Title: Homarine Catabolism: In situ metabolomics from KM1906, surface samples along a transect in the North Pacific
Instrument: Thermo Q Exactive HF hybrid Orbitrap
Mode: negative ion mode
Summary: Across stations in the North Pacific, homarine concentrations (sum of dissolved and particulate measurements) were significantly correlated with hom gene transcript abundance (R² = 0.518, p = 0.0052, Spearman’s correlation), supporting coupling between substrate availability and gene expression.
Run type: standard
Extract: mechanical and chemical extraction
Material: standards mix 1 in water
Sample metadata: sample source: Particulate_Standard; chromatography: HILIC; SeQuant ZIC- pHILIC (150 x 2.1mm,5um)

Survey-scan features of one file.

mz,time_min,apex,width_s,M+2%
156.954,9.38,8.1e4,39,-
157.086,9.38,7.5e4,19,-
315.985,9.38,5.2e4,11,-
279.053,9.38,5.2e4,8,-
137.986,9.38,5.1e4,20,-
293.049,9.40,1.1e5,10,-
298.914,9.40,8.5e4,24,-
93.044,9.40,5.7e4,14,-
157.011,9.41,1.5e5,15,-
234.932,9.41,1.2e5,28,-
220.007,9.41,8.0e4,14,-
339.200,9.41,6.2e4,10,-
173.045,9.41,5.8e4,20,-
464.950,9.43,7.2e4,18,-
93.016,9.45,5.2e4,8,-
124.046,9.45,4.6e4,11,-
162.959,9.48,1.9e5,35,-
228.932,9.48,1.1e5,36,-
358.881,9.48,9.6e4,32,-
61.001,9.49,2.3e5,8,-
61.027,9.51,4.8e4,10,-
216.921,9.52,6.4e4,29,-
335.902,9.54,6.8e4,14,-
127.075,9.54,5.4e4,12,-
129.018,9.54,5.0e4,9,-
169.097,9.56,5.9e4,12,-
391.908,9.56,5.5e4,6,-
427.078,9.57,1.3e5,17,-
312.899,9.57,9.8e4,34,-
465.062,9.57,4.7e4,7,-
405.096,9.59,3.1e5,19,-
350.860,9.59,7.0e4,27,-
288.909,9.60,7.4e4,16,-
100.039,9.60,5.4e4,7,-
339.904,9.60,5.2e4,7,-
130.040,9.62,1.9e5,12,-
118.040,9.62,1.8e5,12,-
105.045,9.62,1.7e5,8,-
196.903,9.62,8.0e4,55,-
164.034,9.62,6.7e4,21,-
557.080,9.63,1.5e5,17,-
171.102,9.63,4.5e4,7,-
134.046,9.65,8.9e4,27,-
78.918,9.65,4.3e4,7,-
107.024,9.66,1.1e5,10,-
114.018,9.66,8.5e4,16,-
111.055,9.66,7.8e4,11,-
147.067,9.66,7.1e4,8,-
186.078,9.66,6.1e4,13,-
103.039,9.66,5.9e4,34,-
110.035,9.66,5.8e4,7,-
122.034,9.66,5.7e4,9,-
273.883,9.66,4.7e4,13,-
61.001,9.68,1.6e5,8,-
199.007,9.68,9.0e4,68,-
148.964,9.68,6.1e4,10,-
108.019,9.68,5.3e4,9,-
132.029,9.68,4.9e4,6,-
414.876,9.68,4.6e4,5,-
294.888,9.69,6.7e4,28,-
95.984,9.69,4.7e4,20,-
212.017,9.71,1.2e5,17,-
107.043,9.71,1.0e5,17,-
206.163,9.71,5.7e4,10,-
151.039,9.72,6.7e4,62,-
93.017,9.72,5.5e4,10,-
222.098,9.74,1.8e5,14,-
99.044,9.75,8.6e4,14,-
146.071,9.75,4.6e4,6,-
107.049,9.79,6.4e4,9,-
101.023,9.80,1.9e5,21,-
72.008,9.80,9.5e4,17,-
288.909,9.80,7.1e4,6,-
158.039,9.82,6.7e4,24,-
227.057,9.82,6.3e4,10,-
131.045,9.83,7.4e4,16,-
109.941,9.83,6.3e4,24,-
65.013,9.85,3.4e5,5,-
68.013,9.85,3.2e5,4,-
123.055,9.85,2.5e5,4,-
131.035,9.85,2.4e5,7,-
82.040,9.85,2.4e5,5,-
65.997,9.85,2.0e5,4,-
110.035,9.85,1.9e5,4,-
157.051,9.85,1.8e5,4,-
133.051,9.85,1.5e5,6,-
114.030,9.85,1.3e5,18,-
206.103,9.85,1.1e5,17,-
111.019,9.85,7.2e4,9,-
97.003,9.86,1.7e5,17,-
369.993,9.86,1.1e5,20,-
201.076,9.86,8.7e4,22,-
276.095,9.86,5.9e4,7,-
94.931,9.86,5.0e4,10,-
144.102,9.88,2.9e5,15,-
259.091,9.88,5.9e4,5,-
80.916,9.88,5.7e4,16,-
228.070,9.89,8.7e4,23,-
284.983,9.89,7.7e4,9,-
74.024,9.91,1.4e5,17,-
331.001,9.91,5.9e4,6,-
147.029,9.91,4.8e4,8,-
116.933,9.92,6.7e4,16,-
61.115,9.94,1.5e5,19,-
179.018,9.94,1.0e5,19,-
221.154,9.94,5.4e4,5,-
103.039,9.94,4.7e4,5,-
135.035,9.95,7.4e4,16,-
145.051,9.97,3.4e5,4,-
92.024,9.97,2.4e5,5,-
82.029,9.97,2.3e5,4,-
105.045,9.97,2.2e5,5,-
121.051,9.97,2.0e5,6,-
120.056,9.97,1.9e5,5,-
148.051,9.97,1.9e5,5,-
163.062,9.97,1.8e5,11,-
171.066,9.97,1.8e5,7,-
150.066,9.97,1.6e5,5,-
86.024,9.97,1.6e5,17,-
130.040,9.97,1.5e5,6,-
134.035,9.97,1.4e5,5,-
118.040,9.97,1.3e5,6,-
95.024,9.97,1.2e5,24,-
212.015,10.00,8.7e4,13,-
61.017,10.01,2.1e5,5,-
293.891,10.01,1.4e5,50,-
61.017,10.01,1.0e5,27,-
212.235,10.01,8.3e4,28,-
90.970,10.01,6.3e4,33,-
215.009,10.01,5.7e4,12,-
99.925,10.04,6.8e4,11,-
157.086,10.04,5.8e4,7,-
283.630,10.04,5.8e4,7,-
273.883,10.04,5.3e4,22,-
157.011,10.06,9.9e4,11,-
124.040,10.06,4.5e4,6,-
96.984,10.07,2.5e5,327,-
311.902,10.07,1.6e5,43,-
144.974,10.07,6.6e4,37,-
169.097,10.07,5.5e4,9,-
234.932,10.09,1.2e5,22,-
298.914,10.09,8.2e4,27,-
294.888,10.09,7.4e4,35,-
103.998,10.09,6.2e4,5,-
129.018,10.09,5.1e4,13,-
339.200,10.12,7.5e4,10,-
112.998,10.12,5.3e4,11,-
312.899,10.14,9.5e4,35,-
288.909,10.14,6.7e4,13,-
276.932,10.14,5.7e4,9,-
124.017,10.14,4.7e4,17,-
136.936,10.15,1.1e5,26,-
98.024,10.17,2.5e5,26,-
134.972,10.17,1.6e5,41,-
111.019,10.17,4.4e4,6,-
234.921,10.18,2.1e5,50,-
188.939,10.18,1.4e5,24,-
210.931,10.18,1.1e5,93,-
167.057,10.18,7.0e4,7,-
154.086,10.18,4.8e4,7,-
216.921,10.20,7.4e4,14,-
94.962,10.20,5.5e4,19,-
162.959,10.21,1.8e5,34,-
228.931,10.21,1.5e5,20,-
151.039,10.21,7.7e4,6,-
294.904,10.21,5.7e4,6,-
370.869,10.23,1.5e5,45,-
156.954,10.23,1.0e5,56,-
300.904,10.23,8.1e4,26,-
350.860,10.23,7.8e4,14,-
174.961,10.24,1.5e5,59,-
100.039,10.26,1.4e5,22,-
184.937,10.26,4.6e4,5,-
91.029,10.27,3.0e5,6,-
145.051,10.27,2.6e5,6,-
121.051,10.27,1.6e5,5,-
187.061,10.27,1.5e5,26,-
150.066,10.27,1.3e5,11,-
130.040,10.27,1.2e5,10,-
133.051,10.27,9.3e4,6,-
201.076,10.27,7.8e4,39,-
143.070,10.27,7.8e4,53,-
251.096,10.27,5.9e4,14,-
195.939,10.27,5.5e4,10,-
65.997,10.30,1.3e5,10,-
424.058,10.32,1.4e5,23,-
123.971,10.33,5.0e4,13,-
227.069,10.35,8.5e4,20,-
90.970,10.35,7.9e4,18,-
91.029,10.36,3.7e5,9,-
145.051,10.36,3.0e5,4,-
61.001,10.36,2.6e5,37,-
92.024,10.36,2.5e5,16,-
134.035,10.36,1.6e5,5,-
157.051,10.36,1.4e5,11,-
61.017,10.36,1.3e5,11,-
341.109,10.36,8.5e4,17,-
124.050,10.36,8.1e4,11,-
414.875,10.36,7.2e4,37,-
217.072,10.36,5.8e4,8,-
